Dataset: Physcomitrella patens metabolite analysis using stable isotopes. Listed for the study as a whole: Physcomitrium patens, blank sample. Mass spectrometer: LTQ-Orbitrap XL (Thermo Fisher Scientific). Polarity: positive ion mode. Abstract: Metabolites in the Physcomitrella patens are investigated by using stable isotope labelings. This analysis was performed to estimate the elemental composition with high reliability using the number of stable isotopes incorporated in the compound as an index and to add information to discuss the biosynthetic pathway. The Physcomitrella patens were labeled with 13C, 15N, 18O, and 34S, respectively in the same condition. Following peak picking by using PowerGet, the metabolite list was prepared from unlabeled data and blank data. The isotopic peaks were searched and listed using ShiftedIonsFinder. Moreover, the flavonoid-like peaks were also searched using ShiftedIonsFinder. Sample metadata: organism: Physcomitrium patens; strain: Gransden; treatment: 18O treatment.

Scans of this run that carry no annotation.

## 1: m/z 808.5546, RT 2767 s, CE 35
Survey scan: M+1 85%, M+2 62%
776.367, 100; 775.405, 77; 763.561, 10; 498.524, 9; 551.559, 9; 550.459, 8; 764.459, 6; 549.592, 6; 480.432, 5; 593.406, 5; 481.503, 5; 499.434, 4

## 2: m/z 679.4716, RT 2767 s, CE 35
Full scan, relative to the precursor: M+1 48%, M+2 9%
661.529, 100; 660.751, 78; 423.368, 56; 643.323, 37; 497.283, 34; 422.198, 34; 496.437, 29; 495.388, 26; 339.408, 25; 551.152, 23; 517.544, 22; 629.444, 21; 441.290, 20; 516.659, 19; 619.308, 19; 659.576, 17; 478.512, 16; 311.107, 15

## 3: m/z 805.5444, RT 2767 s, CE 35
774.430, 100; 773.433, 73; 762.471, 16; 549.318, 13; 497.417, 9; 550.327, 8; 591.589, 7; 548.500, 6; 590.510, 6; 787.968, 6; 551.412, 5; 496.199, 5; 498.336, 4; 761.748, 4

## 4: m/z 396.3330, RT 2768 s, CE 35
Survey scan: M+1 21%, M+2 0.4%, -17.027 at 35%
379.193, 100; 380.203, 10

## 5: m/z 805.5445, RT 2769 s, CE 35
775.492, 100; 774.388, 56; 763.634, 13; 550.393, 9; 497.556, 7; 762.986, 7; 549.550, 7; 551.459, 6; 592.341, 4; 665.534, 4

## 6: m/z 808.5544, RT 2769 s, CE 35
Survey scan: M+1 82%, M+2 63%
776.379, 100; 775.360, 70; 551.450, 11; 480.300, 8; 498.507, 7; 593.510, 6; 550.399, 5; 763.950, 5; 592.370, 5; 763.246, 4

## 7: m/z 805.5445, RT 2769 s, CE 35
774.472, 100; 773.399, 62; 497.303, 14; 549.431, 13; 762.351, 10; 591.333, 8; 550.408, 8; 548.360, 6; 665.566, 5; 478.484, 5; 590.430, 5; 496.256, 4; 690.560, 4; 788.565, 4

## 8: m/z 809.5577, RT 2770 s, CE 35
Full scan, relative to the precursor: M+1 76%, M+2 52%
776.513, 100; 777.509, 73; 551.385, 9; 550.426, 7; 498.407, 6; 552.504, 6; 775.851, 6; 499.329, 6; 764.548, 5; 593.398, 5; 481.416, 5; 667.358, 4; 569.275, 4; 765.552, 4

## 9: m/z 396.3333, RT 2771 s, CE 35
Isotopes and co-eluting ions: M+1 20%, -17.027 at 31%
379.201, 100; 380.166, 10

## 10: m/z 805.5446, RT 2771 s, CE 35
775.519, 100; 774.406, 77; 763.388, 13; 550.437, 11; 549.530, 9; 497.493, 6; 498.390, 6; 773.760, 5; 762.376, 5; 592.205, 5; 551.351, 4; 691.419, 4

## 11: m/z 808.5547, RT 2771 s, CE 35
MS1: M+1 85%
776.408, 100; 775.410, 82; 593.337, 10; 549.390, 10; 498.511, 9; 763.329, 8; 551.502, 8; 497.463, 8; 667.479, 6; 592.244, 6; 764.449, 6; 550.391, 6; 552.496, 5

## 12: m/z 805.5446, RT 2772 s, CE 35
774.415, 100; 773.404, 71; 549.352, 13; 498.384, 8; 762.365, 7; 497.430, 6; 548.395, 6; 664.471, 5; 550.311, 5; 591.367, 5

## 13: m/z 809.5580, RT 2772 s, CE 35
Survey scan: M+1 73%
777.492, 100; 776.359, 46; 551.301, 12; 550.326, 11; 667.569, 9; 499.450, 8; 593.670, 5; 498.477, 5; 594.502, 5

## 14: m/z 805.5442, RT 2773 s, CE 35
775.371, 100; 773.261, 93; 774.360, 81; 776.464, 68; 788.652, 17; 417.368, 14; 550.447, 13; 549.362, 12; 480.422, 12; 593.384, 11; 762.713, 11; 591.555, 10; 498.376, 10; 481.523, 10; 667.356, 9; 551.417, 8; 787.252, 8; 592.532, 7

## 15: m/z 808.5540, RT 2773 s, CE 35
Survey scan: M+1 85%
776.373, 100; 775.478, 96; 667.431, 12; 551.462, 10; 774.783, 10; 498.460, 9; 764.407, 8; 549.385, 8; 550.274, 8; 480.461, 6; 568.316, 5; 479.367, 5; 593.352, 5; 592.357, 4

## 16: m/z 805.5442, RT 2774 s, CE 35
774.508, 100; 773.435, 60; 549.340, 16; 762.350, 7; 548.275, 7; 665.585, 6; 550.423, 6; 497.545, 5; 498.417, 4

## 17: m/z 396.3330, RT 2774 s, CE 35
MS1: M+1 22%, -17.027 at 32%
379.173, 100

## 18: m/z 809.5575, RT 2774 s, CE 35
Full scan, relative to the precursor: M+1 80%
776.364, 100; 777.380, 83; 550.328, 7; 551.444, 5; 499.586, 5; 764.311, 5; 498.456, 4; 553.579, 4; 594.495, 4

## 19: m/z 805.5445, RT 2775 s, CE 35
775.451, 100; 776.419, 86; 773.441, 83; 774.480, 79; 549.281, 31; 550.353, 21; 772.678, 21; 789.289, 18; 497.440, 15; 787.620, 12; 762.696, 12; 496.411, 11; 479.392, 11; 760.630, 11; 498.417, 10; 480.476, 9; 722.251, 8; 591.411, 8

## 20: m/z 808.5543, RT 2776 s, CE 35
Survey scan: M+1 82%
776.408, 100; 775.470, 97; 551.464, 9; 549.438, 9; 498.498, 7; 763.589, 7; 550.436, 6; 480.415, 5; 499.388, 4

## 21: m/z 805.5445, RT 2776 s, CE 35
774.471, 100; 773.461, 73; 549.383, 14; 497.357, 12; 762.215, 9; 772.807, 8; 591.429, 8; 590.383, 7; 548.239, 6; 496.179, 5; 479.538, 4; 550.518, 4; 788.499, 4

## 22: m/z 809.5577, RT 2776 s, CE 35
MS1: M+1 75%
777.491, 100; 776.481, 81; 775.793, 11; 550.334, 7; 667.463, 6; 668.592, 6; 791.309, 5; 500.388, 4; 552.424, 4; 593.418, 4

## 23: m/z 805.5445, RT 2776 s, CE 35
773.412, 100; 772.554, 89; 496.371, 18; 548.454, 18; 549.427, 17; 589.309, 9; 664.458, 7; 478.465, 7; 663.365, 5; 497.409, 5; 590.440, 4

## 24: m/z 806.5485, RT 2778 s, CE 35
775.488, 100; 774.431, 90; 776.338, 66; 777.421, 63; 789.324, 11; 498.500, 10; 790.284, 10; 481.939, 9; 667.581, 9; 594.680, 9; 661.537, 9; 550.459, 9; 708.339, 8; 724.124, 7; 549.477, 7; 499.365, 6; 624.432, 6; 727.229, 6

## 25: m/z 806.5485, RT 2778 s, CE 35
775.421, 100; 774.419, 65; 550.316, 12; 763.488, 11; 549.343, 9; 479.042, 9; 665.716, 7; 497.329, 5; 499.300, 5; 498.194, 5; 548.385, 5; 480.305, 5

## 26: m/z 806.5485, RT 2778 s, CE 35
774.394, 100; 773.473, 59; 549.265, 14; 498.364, 8; 664.667, 8; 497.282, 7; 772.685, 7; 591.500, 5; 548.265, 5; 762.530, 4

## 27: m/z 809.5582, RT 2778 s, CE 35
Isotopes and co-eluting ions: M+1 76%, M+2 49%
777.475, 100; 776.417, 87; 551.460, 10; 499.410, 6; 550.653, 5; 765.048, 5; 549.804, 5; 552.443, 5; 593.709, 4

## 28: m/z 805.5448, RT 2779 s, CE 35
773.480, 100; 772.354, 36; 548.380, 9; 549.344, 9; 787.414, 7; 496.465, 6; 497.496, 4

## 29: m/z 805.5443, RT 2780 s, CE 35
775.498, 100; 776.359, 92; 773.383, 82; 774.431, 79; 550.238, 22; 548.302, 14; 499.354, 14; 762.691, 14; 667.541, 14; 549.405, 13; 788.522, 13; 770.976, 12; 664.865, 10; 567.318, 10; 481.447, 9; 497.425, 9; 593.377, 8; 764.581, 8

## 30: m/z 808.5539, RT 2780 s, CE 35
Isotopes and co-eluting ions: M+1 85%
776.438, 100; 775.469, 77; 550.315, 10; 551.387, 9; 548.246, 6; 667.094, 5; 790.326, 4; 592.432, 4
